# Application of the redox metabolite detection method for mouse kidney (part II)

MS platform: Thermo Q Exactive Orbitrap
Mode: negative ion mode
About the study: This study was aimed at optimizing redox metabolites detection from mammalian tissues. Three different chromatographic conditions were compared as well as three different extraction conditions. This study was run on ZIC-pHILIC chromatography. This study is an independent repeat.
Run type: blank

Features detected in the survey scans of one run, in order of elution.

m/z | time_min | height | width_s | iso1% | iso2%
450.817 | 11.12 | 3.1e4 | 7 | - | -
219.940 | 11.12 | 3.0e4 | 15 | - | -
85.012 | 11.12 | 2.9e4 | 9 | - | -
127.040 | 11.12 | 2.8e4 | 28 | - | -
262.153 | 11.12 | 2.8e4 | 7 | - | -
337.898 | 11.15 | 3.8e4 | 3 | - | -
77.970 | 11.15 | 3.1e4 | 33 | - | -
154.087 | 11.15 | 3.1e4 | 9 | - | -
254.907 | 11.15 | 2.9e4 | 9 | - | -
175.025 | 11.15 | 2.7e4 | 11 | - | -
152.035 | 11.15 | 2.7e4 | 20 | - | -
154.015 | 11.15 | 2.6e4 | 28 | - | -
358.861 | 11.15 | 2.4e4 | 4 | - | -
197.958 | 11.19 | 5.0e4 | 24 | - | -
160.950 | 11.19 | 4.0e4 | 28 | - | -
111.020 | 11.19 | 3.1e4 | 26 | - | -
338.895 | 11.19 | 2.6e4 | 17 | - | -
94.977 | 11.23 | 4.5e4 | 11 | - | -
141.092 | 11.23 | 4.3e4 | 17 | - | -
111.045 | 11.23 | 3.7e4 | 13 | - | -
200.174 | 11.23 | 3.5e4 | 24 | - | -
179.056 | 11.23 | 3.1e4 | 15 | - | -
260.918 | 11.23 | 2.8e4 | 20 | - | -
278.929 | 11.23 | 2.5e4 | 7 | - | -
266.151 | 11.23 | 2.5e4 | 26 | - | -
197.987 | 11.26 | 4.5e4 | 24 | - | -
255.901 | 11.26 | 4.3e4 | 9 | - | -
170.082 | 11.26 | 3.4e4 | 39 | - | -
393.840 | 11.26 | 3.3e4 | 9 | - | -
428.826 | 11.26 | 3.2e4 | 17 | - | -
168.949 | 11.30 | 4.0e4 | 44 | - | -
236.105 | 11.30 | 3.0e4 | 13 | - | -
357.884 | 11.30 | 2.9e4 | 7 | - | -
72.993 | 11.30 | 2.7e4 | 15 | - | -
392.863 | 11.30 | 2.7e4 | 7 | - | -
322.872 | 11.30 | 2.6e4 | 13 | - | -
622.749 | 11.30 | 2.5e4 | 11 | - | -
247.912 | 11.30 | 2.5e4 | 11 | - | -
224.166 | 11.30 | 2.5e4 | 28 | - | -
378.857 | 11.30 | 2.4e4 | 7 | 76 | -
137.036 | 11.34 | 5.4e4 | 212 | - | -
190.919 | 11.34 | 3.7e4 | 31 | - | -
362.866 | 11.34 | 3.3e4 | 22 | - | -
450.818 | 11.34 | 3.0e4 | 15 | - | -
300.904 | 11.34 | 3.0e4 | 15 | - | -
234.872 | 11.34 | 2.8e4 | 12 | - | -
159.103 | 11.34 | 2.4e4 | 22 | - | -
414.847 | 11.37 | 5.0e4 | 7 | - | -
127.076 | 11.37 | 4.1e4 | 44 | - | -
159.066 | 11.37 | 4.0e4 | 33 | - | -
169.087 | 11.37 | 4.0e4 | 28 | - | -
440.860 | 11.37 | 2.4e4 | 11 | - | -
154.087 | 11.41 | 4.7e4 | 11 | - | -
235.904 | 11.41 | 3.3e4 | 24 | - | -
388.853 | 11.41 | 3.0e4 | 7 | - | -
432.849 | 11.41 | 2.6e4 | 7 | - | -
153.092 | 11.41 | 2.6e4 | 9 | - | -
325.876 | 11.41 | 2.6e4 | 12 | - | -
378.857 | 11.45 | 3.9e4 | 7 | - | -
115.004 | 11.45 | 3.8e4 | 33 | - | -
239.909 | 11.45 | 2.8e4 | 14 | - | -
291.895 | 11.45 | 2.4e4 | 15 | - | -
194.082 | 11.48 | 3.8e4 | 13 | - | -
158.976 | 11.48 | 2.7e4 | 26 | - | -
328.889 | 11.48 | 2.6e4 | 13 | - | -
242.873 | 11.48 | 2.6e4 | 7 | - | -
486.805 | 11.48 | 2.5e4 | 4 | - | -
292.192 | 11.52 | 4.6e4 | 8 | 7 | -
187.098 | 11.52 | 4.1e4 | 22 | - | -
299.913 | 11.52 | 3.7e4 | 16 | - | -
114.020 | 11.52 | 3.2e4 | 17 | - | -
332.897 | 11.52 | 3.2e4 | 7 | - | -
428.839 | 11.52 | 3.2e4 | 9 | - | -
253.145 | 11.52 | 2.9e4 | 7 | - | -
103.040 | 11.52 | 2.9e4 | 13 | - | -
172.929 | 11.52 | 2.6e4 | 9 | - | -
284.268 | 11.52 | 2.6e4 | 7 | - | -
170.082 | 11.55 | 2.6e4 | 9 | - | -
272.894 | 11.57 | 2.6e4 | 13 | - | -
197.958 | 11.59 | 5.2e4 | 15 | - | -
94.984 | 11.59 | 4.6e4 | 9 | - | -
134.961 | 11.59 | 4.2e4 | 46 | - | -
207.139 | 11.59 | 3.5e4 | 11 | - | -
116.080 | 11.59 | 3.4e4 | 17 | - | -
436.827 | 11.59 | 2.8e4 | 4 | - | -
306.860 | 11.59 | 2.5e4 | 11 | - | -
236.105 | 11.59 | 2.5e4 | 7 | - | -
418.866 | 11.59 | 2.4e4 | 7 | - | -
255.901 | 11.63 | 3.3e4 | 23 | - | -
376.849 | 11.63 | 3.3e4 | 7 | - | -
175.025 | 11.63 | 3.2e4 | 11 | - | -
182.010 | 11.63 | 3.1e4 | 20 | - | -
182.956 | 11.63 | 2.9e4 | 22 | - | -
369.855 | 11.63 | 2.7e4 | 11 | - | -
222.910 | 11.63 | 2.6e4 | 5 | - | -
76.991 | 11.63 | 2.4e4 | 9 | - | -
291.895 | 11.63 | 2.4e4 | 9 | - | -
164.939 | 11.66 | 5.0e4 | 155 | - | -
210.972 | 11.66 | 3.1e4 | 17 | - | -
117.056 | 11.66 | 2.8e4 | 24 | - | -
